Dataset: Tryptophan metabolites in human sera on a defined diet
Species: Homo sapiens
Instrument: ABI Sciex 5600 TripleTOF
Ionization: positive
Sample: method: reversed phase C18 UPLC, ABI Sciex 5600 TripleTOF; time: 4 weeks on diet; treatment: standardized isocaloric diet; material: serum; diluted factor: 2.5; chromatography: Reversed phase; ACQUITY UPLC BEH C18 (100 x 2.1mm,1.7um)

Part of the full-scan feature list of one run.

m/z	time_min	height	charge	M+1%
270.308	17.14	5.1e1	-	-
99.977	17.14	4.9e1	-	-
102.100	17.14	3.9e1	-	-
449.418	17.17	1.9e2	-	-
339.203	17.17	1.5e2	-	-
407.798	17.17	1.1e2	-	-
332.152	17.17	9.5e1	-	-
412.017	17.17	8.8e1	-	-
321.277	17.17	6.0e1	-	-
227.223	17.17	5.9e1	-	-
391.377	17.21	1.2e2	-	-
69.049	17.21	1.2e2	-	-
239.262	17.21	8.6e1	-	-
273.199	17.21	6.3e1	-	-
100.965	17.21	6.0e1	-	-
84.965	17.21	5.2e1	-	-
313.308	17.25	3.6e2	-	-
409.428	17.25	1.1e2	-	-
461.381	17.25	7.9e1	-	-
350.295	17.25	7.0e1	-	-
311.329	17.29	1.3e2	-	-
353.338	17.29	8.3e1	-	-
341.133	17.29	8.3e1	-	-
271.217	17.29	4.0e1	-	-
354.378	17.33	1.2e2	-	-
469.370	17.37	1.3e2	-	-
385.378	17.37	1.1e2	-	-
184.187	17.40	4.7e2	-	-
212.225	17.40	3.2e2	-	-
267.288	17.40	2.7e2	-	-
305.298	17.44	6.4e2	-	-
226.240	17.44	3.5e2	-	-
156.152	17.44	2.0e2	-	-
170.171	17.44	1.7e2	-	-
128.118	17.44	1.5e2	-	-
191.200	17.44	1.3e2	-	-
121.110	17.44	1.1e2	-	-
495.391	17.52	5.6e2	-	-
441.345	17.52	1.4e2	-	-
287.222	17.52	1.0e2	-	-
161.134	17.52	9.5e1	-	-
97.108	17.52	8.6e1	-	-
336.364	17.56	8.3e2	-	-
167.158	17.56	7.9e2	-	-
270.309	17.56	6.6e2	-	-
240.258	17.56	5.0e2	-	-
135.129	17.56	4.9e2	-	-
113.141	17.56	4.8e2	-	-
311.186	17.56	4.6e2	-	-
95.093	17.56	4.1e2	-	-
149.147	17.56	3.8e2	-	-
153.142	17.56	3.6e2	-	-
123.127	17.56	3.5e2	-	-
165.178	17.56	3.4e2	-	-
181.177	17.56	3.4e2	-	-
177.181	17.56	3.3e2	-	-
111.126	17.56	3.3e2	-	-
125.106	17.56	3.1e2	-	-
287.270	17.56	3.0e2	-	-
111.090	17.56	2.8e2	-	-
109.110	17.56	2.7e2	-	-
139.124	17.56	2.5e2	-	-
151.163	17.56	2.5e2	-	-
129.103	17.56	2.4e2	-	-
157.137	17.56	2.2e2	-	-
342.317	17.56	1.6e2	-	-
115.085	17.56	1.6e2	-	-
431.401	17.56	1.6e2	-	-
137.145	17.56	1.3e2	-	-
97.074	17.56	9.8e1	-	-
83.092	17.56	9.1e1	-	-
410.810	17.60	7.3e1	-	-
68.016	17.63	5.6e2	-	-
124.097	17.63	3.2e2	-	-
396.372	17.63	7.5e1	-	-
80.055	17.67	2.1e2	-	-
123.109	17.67	1.1e2	-	-
371.399	17.67	1.0e2	-	-
429.372	17.71	3.6e2	-	-
239.263	17.71	2.5e2	-	-
353.304	17.71	1.6e2	-	-
429.425	17.71	1.4e2	-	-
53.016	17.75	2.6e2	-	-
181.212	17.79	5.2e1	-	-
248.272	17.83	6.1e2	-	-
226.241	17.83	3.9e2	-	-
283.209	17.83	3.3e2	-	-
390.822	17.83	2.8e2	-	-
151.163	17.83	2.2e2	-	-
198.206	17.83	2.1e2	-	-
165.180	17.83	2.1e2	-	-
128.119	17.83	2.1e2	-	-
163.163	17.83	1.9e2	-	-
156.152	17.83	1.8e2	-	-
391.878	17.83	1.8e2	-	-
149.145	17.83	1.7e2	-	-
170.170	17.83	1.5e2	-	-
301.785	17.83	1.2e2	-	-
379.358	17.83	1.2e2	-	-
366.279	17.83	9.5e1	-	-
448.436	17.83	8.4e1	-	-
256.294	17.83	7.1e1	-	-
195.192	17.83	4.8e1	-	-
354.377	17.86	3.6e2	-	-
376.361	17.86	3.4e2	-	-
212.222	17.86	1.5e2	-	-
285.319	17.90	4.5e2	-	-
358.345	17.90	1.7e2	-	-
160.632	17.94	3.8e2	-	-
391.378	17.94	1.2e2	-	-
221.176	17.98	2.8e2	-	-
177.181	17.98	2.2e2	-	-
153.106	17.98	1.5e2	-	-
229.238	17.98	1.4e2	-	-
436.394	17.98	1.3e2	-	-
239.114	17.98	1.1e2	-	-
237.208	17.98	1.1e2	-	-
137.144	17.98	1.1e2	-	-
167.121	17.98	9.6e1	-	-
69.998	17.98	6.6e1	-	-
358.684	18.02	5.3e2	-	-
235.193	18.02	2.7e2	-	-
207.159	18.02	1.0e2	-	-
149.108	18.02	5.1e1	-	-
491.432	18.06	1.8e2	-	-
413.372	18.06	8.0e1	-	-
220.202	18.06	5.9e1	-	-
445.375	18.06	5.8e1	-	-
326.416	18.06	4.1e1	-	-
53.848	18.06	4.0e1	-	-
370.354	18.09	1.1e2	-	-
179.157	18.09	8.0e1	-	-
367.343	18.09	7.6e1	-	-
394.377	18.13	7.4e1	-	-
313.312	18.13	6.2e1	-	-
353.842	18.17	2.3e2	-	-
261.159	18.17	7.9e1	-	-
188.073	18.17	6.7e1	-	-
352.332	18.17	6.5e1	-	-
195.157	18.17	5.9e1	-	-
187.077	18.17	4.5e1	-	-
277.245	18.17	4.4e1	-	-
143.972	18.17	4.1e1	-	-
457.404	18.21	1.9e2	1	37
275.193	18.21	6.3e1	-	-
308.329	18.25	6.0e2	-	-
479.389	18.25	2.2e2	-	-
407.797	18.25	1.4e2	-	-
264.297	18.25	1.3e2	-	-
356.838	18.25	1.2e2	-	-
408.798	18.25	8.1e1	-	-
371.811	18.25	7.5e1	-	-
396.369	18.25	7.3e1	-	-
279.123	18.25	7.0e1	-	-
280.294	18.25	6.3e1	-	-
164.159	18.25	6.1e1	-	-
406.799	18.25	5.9e1	-	-
229.166	18.25	5.4e1	-	-
185.095	18.25	4.6e1	-	-
221.138	18.25	4.5e1	-	-
123.091	18.25	4.2e1	-	-
129.064	18.25	3.2e1	-	-
261.177	18.29	1.2e2	-	-
299.291	18.29	7.4e1	-	-
122.107	18.32	8.0e2	-	-
319.300	18.32	6.3e2	1	27
108.089	18.32	2.8e2	-	-
217.128	18.32	2.0e2	-	-
136.124	18.32	1.6e2	-	-
391.379	18.32	1.4e2	-	-
167.086	18.32	1.1e2	-	-
397.881	18.32	7.8e1	-	-
313.183	18.32	7.7e1	-	-
398.391	18.32	5.5e1	-	-
103.963	18.32	5.2e1	-	-
171.116	18.32	5.1e1	-	-
405.882	18.32	5.0e1	-	-
184.091	18.36	8.1e2	-	-
414.320	18.36	8.1e2	-	-
319.297	18.36	7.7e2	1	22
419.367	18.36	6.8e2	-	-
319.232	18.36	6.1e2	-	-
149.038	18.36	6.0e2	-	-
371.308	18.36	5.8e2	-	-
339.204	18.36	5.3e2	-	-
325.366	18.36	5.2e2	-	-
384.373	18.36	5.0e2	-	-
393.247	18.36	4.2e2	-	-
380.335	18.36	4.1e2	-	-
150.142	18.36	3.9e2	-	-
322.300	18.36	3.8e2	-	-
441.350	18.36	3.7e2	-	-
195.122	18.36	3.7e2	-	-
161.147	18.36	3.7e2	-	-
393.341	18.36	3.5e2	-	-
250.205	18.36	3.5e2	-	-
338.208	18.36	3.5e2	-	-
400.318	18.36	3.3e2	-	-
443.381	18.36	3.3e2	-	-
432.440	18.36	3.2e2	-	-
